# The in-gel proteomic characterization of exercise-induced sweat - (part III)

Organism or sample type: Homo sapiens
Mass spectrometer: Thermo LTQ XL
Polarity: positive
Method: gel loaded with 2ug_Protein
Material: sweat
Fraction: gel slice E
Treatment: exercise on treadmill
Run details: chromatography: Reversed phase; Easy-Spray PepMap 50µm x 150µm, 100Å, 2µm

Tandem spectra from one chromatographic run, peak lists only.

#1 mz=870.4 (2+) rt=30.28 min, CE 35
(806.6 : 100), (852.5 : 75), (853.1 : 73), (627.2 : 57), (798.0 : 42), (1113.6 : 38), (797.4 : 34), (707.6 : 34), (1332.6 : 30), (927.5 : 30), (813.5 : 26), (1215.7 : 22), (835.5 : 21), (698.7 : 21), (788.8 : 20), (1135.6 : 19), (1413.8 : 18), (861.6 : 17)

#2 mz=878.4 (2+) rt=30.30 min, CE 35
(860.4 : 100), (861.1 : 65), (805.3 : 26), (806.0 : 21), (814.6 : 20), (851.7 : 19), (797.0 : 12), (869.5 : 9), (859.5 : 8), (1151.6 : 7), (796.4 : 6), (813.7 : 5), (1133.5 : 5), (748.3 : 4), (706.6 : 4), (833.5 : 4), (838.4 : 3), (1348.6 : 3)

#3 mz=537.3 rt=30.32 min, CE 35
(519.3 : 100), (408.3 : 7), (261.1 : 6), (226.0 : 5), (502.3 : 5), (373.2 : 4), (520.2 : 4), (527.5 : 2), (501.3 : 2)

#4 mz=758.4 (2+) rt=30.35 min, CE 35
(890.5 : 100), (961.6 : 92), (737.4 : 64), (565.3 : 47), (537.2 : 37), (1090.6 : 33), (626.4 : 33), (719.3 : 29), (1276.8 : 28), (891.5 : 25), (951.5 : 24), (962.7 : 24), (351.2 : 23), (402.3 : 23), (555.4 : 21), (666.3 : 19), (744.4 : 19), (426.2 : 14)

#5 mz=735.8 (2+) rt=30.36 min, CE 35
(718.4 : 100), (719.4 : 58), (557.6 : 44), (608.3 : 36), (692.5 : 34), (609.5 : 34), (717.3 : 30), (994.6 : 26), (865.6 : 26), (626.5 : 23), (1123.6 : 22), (618.8 : 17), (707.5 : 14), (544.3 : 12), (460.2 : 11), (914.3 : 11), (591.4 : 11), (606.2 : 11)

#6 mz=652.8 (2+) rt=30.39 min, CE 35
(961.5 : 100), (761.4 : 94), (523.4 : 36), (890.6 : 26), (544.3 : 26), (344.3 : 22), (635.5 : 19), (522.6 : 13), (415.2 : 11), (634.4 : 10), (644.3 : 10), (565.4 : 8), (225.2 : 8), (316.2 : 8), (595.1 : 8), (527.2 : 8), (537.4 : 6), (499.2 : 6)

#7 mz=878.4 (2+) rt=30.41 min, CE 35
(860.8 : 100), (805.7 : 29), (861.6 : 16), (869.5 : 12), (814.3 : 11), (852.3 : 9), (796.8 : 8), (815.0 : 8), (806.5 : 7), (851.4 : 6), (1151.5 : 5), (797.5 : 4), (870.1 : 3), (1133.6 : 3), (838.7 : 2), (567.6 : 2), (706.6 : 2), (1152.6 : 2)

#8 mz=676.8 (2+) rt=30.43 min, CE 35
(992.5 : 100), (472.3 : 92), (668.2 : 91), (1206.7 : 89), (1093.6 : 68), (881.5 : 60), (863.5 : 53), (732.4 : 48), (1075.6 : 48), (659.4 : 32), (585.3 : 29), (361.3 : 28), (768.5 : 21), (667.5 : 20), (1049.5 : 19), (1188.6 : 18), (490.4 : 17), (1125.6 : 17)

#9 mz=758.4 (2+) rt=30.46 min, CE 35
(961.6 : 100), (890.5 : 88), (737.4 : 60), (565.4 : 52), (1090.7 : 40), (626.5 : 26), (719.4 : 25), (962.6 : 25), (402.3 : 25), (537.3 : 25), (891.6 : 24), (351.2 : 23), (951.5 : 22), (555.3 : 22), (1276.8 : 22), (744.5 : 21), (1114.6 : 15), (608.3 : 13)

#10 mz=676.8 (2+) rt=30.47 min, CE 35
(668.0 : 100), (992.5 : 76), (1206.7 : 68), (472.2 : 67), (1093.6 : 49), (863.5 : 46), (881.5 : 40), (1075.6 : 33), (732.4 : 33), (659.5 : 32), (585.3 : 26), (361.2 : 19), (768.4 : 18), (1207.8 : 17), (1125.6 : 16), (1188.6 : 14), (1178.7 : 13), (655.0 : 12)

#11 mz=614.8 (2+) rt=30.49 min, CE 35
(557.6 : 100), (605.7 : 35), (928.5 : 35), (597.3 : 18), (408.3 : 18), (813.6 : 17), (537.2 : 15), (606.5 : 13), (929.5 : 13), (650.5 : 12), (416.3 : 11), (579.5 : 10), (596.3 : 9), (821.5 : 9), (283.3 : 8), (814.7 : 8), (548.5 : 8), (529.0 : 7)

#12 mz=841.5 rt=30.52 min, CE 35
(453.2 : 100), (823.6 : 55), (389.4 : 48), (566.2 : 37), (324.0 : 32), (822.4 : 27), (518.3 : 26), (500.4 : 23), (538.2 : 20), (258.2 : 20), (296.2 : 20), (617.4 : 17), (276.3 : 15), (823.0 : 14), (550.2 : 14), (819.2 : 13), (824.4 : 12), (342.3 : 11)

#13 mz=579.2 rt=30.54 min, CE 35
(561.3 : 100), (299.2 : 54), (564.7 : 37), (327.1 : 27), (464.3 : 22), (551.4 : 20), (300.1 : 18), (398.2 : 15), (283.2 : 13), (552.4 : 12), (446.4 : 12), (543.3 : 11), (517.3 : 10), (565.6 : 9), (328.1 : 9), (521.4 : 8), (301.2 : 8), (408.3 : 6)

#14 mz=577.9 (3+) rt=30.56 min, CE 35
(703.7 : 100), (299.1 : 13), (564.5 : 10), (785.2 : 9), (622.1 : 9), (551.4 : 7), (327.0 : 6), (694.6 : 2)

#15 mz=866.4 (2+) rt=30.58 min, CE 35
(703.6 : 100), (1127.6 : 90), (1242.7 : 55), (847.5 : 50), (827.4 : 44), (942.5 : 43), (1181.5 : 43), (1324.6 : 41), (848.6 : 40), (1405.7 : 37), (1471.6 : 34), (785.0 : 33), (551.3 : 33), (736.4 : 31), (299.1 : 30), (564.5 : 26), (1128.6 : 25), (905.4 : 23)

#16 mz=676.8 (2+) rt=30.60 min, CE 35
(668.0 : 100), (992.4 : 79), (1206.6 : 71), (472.3 : 71), (1093.6 : 58), (863.5 : 52), (881.5 : 45), (1075.5 : 43), (732.5 : 36), (659.3 : 34), (585.4 : 28), (768.6 : 21), (361.3 : 20), (1178.7 : 18), (1125.6 : 16), (1224.7 : 16), (1049.4 : 15), (1188.5 : 15)

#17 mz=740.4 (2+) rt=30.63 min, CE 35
(722.4 : 100), (723.4 : 43), (721.4 : 39), (557.1 : 29), (717.4 : 26), (731.3 : 26), (403.4 : 23), (975.5 : 22), (704.8 : 19), (623.4 : 17), (710.4 : 15), (611.8 : 15), (538.2 : 14), (846.5 : 14), (708.4 : 13), (703.3 : 12), (701.2 : 11), (718.4 : 11)

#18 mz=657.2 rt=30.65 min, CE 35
(639.5 : 100), (638.7 : 80), (647.5 : 49), (648.3 : 44), (622.3 : 30), (511.3 : 28), (366.1 : 27), (528.3 : 26), (592.5 : 26), (595.8 : 20), (591.5 : 19), (495.5 : 19), (603.9 : 17), (634.8 : 16), (581.5 : 16), (640.3 : 16), (628.3 : 15), (519.6 : 15)

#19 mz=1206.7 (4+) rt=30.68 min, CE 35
(1293.0 : 100), (1390.1 : 100), (1511.8 : 47), (1756.3 : 46), (1414.6 : 36), (1188.6 : 31), (1238.9 : 29), (1939.0 : 28), (1412.0 : 27), (1336.1 : 25), (1178.6 : 23), (1675.2 : 21), (1391.3 : 19), (1244.2 : 18), (1134.2 : 15), (1162.6 : 12), (1189.6 : 10), (1415.5 : 10)

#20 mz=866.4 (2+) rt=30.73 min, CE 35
(703.6 : 100), (848.3 : 75), (1127.6 : 74), (849.3 : 62), (827.4 : 42), (1242.7 : 41), (1128.7 : 40), (942.6 : 39), (299.1 : 36), (1243.6 : 29), (1405.8 : 28), (1181.5 : 26), (551.3 : 26), (905.4 : 25), (1324.7 : 23), (737.5 : 21), (1406.7 : 20), (694.5 : 20)

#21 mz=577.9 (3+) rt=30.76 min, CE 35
(703.6 : 100), (299.1 : 14), (785.1 : 11), (564.5 : 10), (703.0 : 8), (327.0 : 8), (621.9 : 8), (559.4 : 7), (551.3 : 6), (560.4 : 4), (694.6 : 3), (664.4 : 3), (520.8 : 3), (827.4 : 3), (569.0 : 3), (561.3 : 2), (568.2 : 2)

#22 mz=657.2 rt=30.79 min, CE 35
(639.4 : 100), (647.7 : 65), (638.6 : 63), (640.3 : 60), (622.2 : 34), (592.5 : 29), (628.0 : 26), (626.2 : 23), (342.3 : 22), (547.9 : 19), (366.4 : 19), (648.8 : 18), (526.0 : 18), (527.3 : 15), (511.5 : 15), (601.6 : 15), (543.0 : 14), (611.4 : 13)

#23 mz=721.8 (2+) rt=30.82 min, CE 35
(767.6 : 100), (704.1 : 86), (690.3 : 84), (689.1 : 67), (628.5 : 60), (712.0 : 52), (708.5 : 45), (703.2 : 41), (595.8 : 40), (539.5 : 34), (712.9 : 33), (866.7 : 31), (658.0 : 27), (831.0 : 27), (645.0 : 27), (699.9 : 25), (758.2 : 24), (505.3 : 23)

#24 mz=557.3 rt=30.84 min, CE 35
(540.3 : 100), (539.4 : 77), (513.4 : 31), (270.1 : 22), (175.1 : 20), (365.2 : 18), (472.2 : 17), (383.3 : 16), (497.4 : 15), (522.4 : 15), (355.2 : 12), (538.4 : 12), (252.1 : 12), (495.4 : 12), (337.1 : 11), (372.3 : 9), (512.8 : 9), (505.4 : 9)

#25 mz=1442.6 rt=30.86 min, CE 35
(1424.6 : 100), (557.4 : 23), (1406.7 : 8), (539.3 : 6), (1247.5 : 6), (1208.7 : 6), (1344.7 : 6), (690.4 : 4), (708.4 : 4), (1250.6 : 3), (1077.5 : 3), (948.5 : 2), (1190.5 : 2), (1059.4 : 2), (1248.2 : 2)

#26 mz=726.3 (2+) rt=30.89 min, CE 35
(301.3 : 100), (708.4 : 59), (611.5 : 38), (703.8 : 29), (707.4 : 23), (464.4 : 18), (716.6 : 17), (557.4 : 13), (283.2 : 12), (709.4 : 12), (681.3 : 11), (628.3 : 10), (695.1 : 9), (610.5 : 7), (717.4 : 7), (1104.7 : 7), (579.6 : 7), (562.4 : 7)

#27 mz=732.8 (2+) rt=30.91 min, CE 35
(704.4 : 100), (585.4 : 59), (472.3 : 42), (714.6 : 26), (557.5 : 24), (715.5 : 19), (615.8 : 19), (1117.4 : 15), (988.5 : 15), (584.5 : 15), (724.0 : 14), (908.4 : 12), (705.5 : 11), (1177.6 : 11), (757.5 : 10), (1076.6 : 10), (859.4 : 9), (1272.6 : 8)

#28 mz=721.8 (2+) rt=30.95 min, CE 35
(704.1 : 100), (767.6 : 49), (628.4 : 46), (703.2 : 46), (629.4 : 45), (690.2 : 44), (595.7 : 39), (866.8 : 34), (766.7 : 34), (708.3 : 31), (1054.5 : 29), (831.0 : 27), (1077.4 : 27), (709.6 : 26), (712.7 : 26), (706.4 : 22), (698.6 : 22), (554.6 : 21)

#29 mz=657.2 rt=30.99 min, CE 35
(639.3 : 100), (638.4 : 68), (647.3 : 43), (366.1 : 41), (648.0 : 36), (604.4 : 27), (612.4 : 25), (529.4 : 24), (544.3 : 23), (640.4 : 23), (626.0 : 21), (602.6 : 20), (527.0 : 20), (562.8 : 19), (592.4 : 19), (628.6 : 19), (499.5 : 18), (621.6 : 16)

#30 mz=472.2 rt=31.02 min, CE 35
(400.3 : 100), (357.1 : 35), (211.1 : 26), (455.3 : 23), (228.2 : 18), (437.1 : 17), (454.3 : 14), (384.3 : 12), (374.4 : 12), (329.3 : 10), (340.2 : 8), (438.3 : 5), (412.0 : 3), (383.4 : 3), (169.1 : 3), (323.3 : 3), (366.3 : 3), (339.3 : 3)
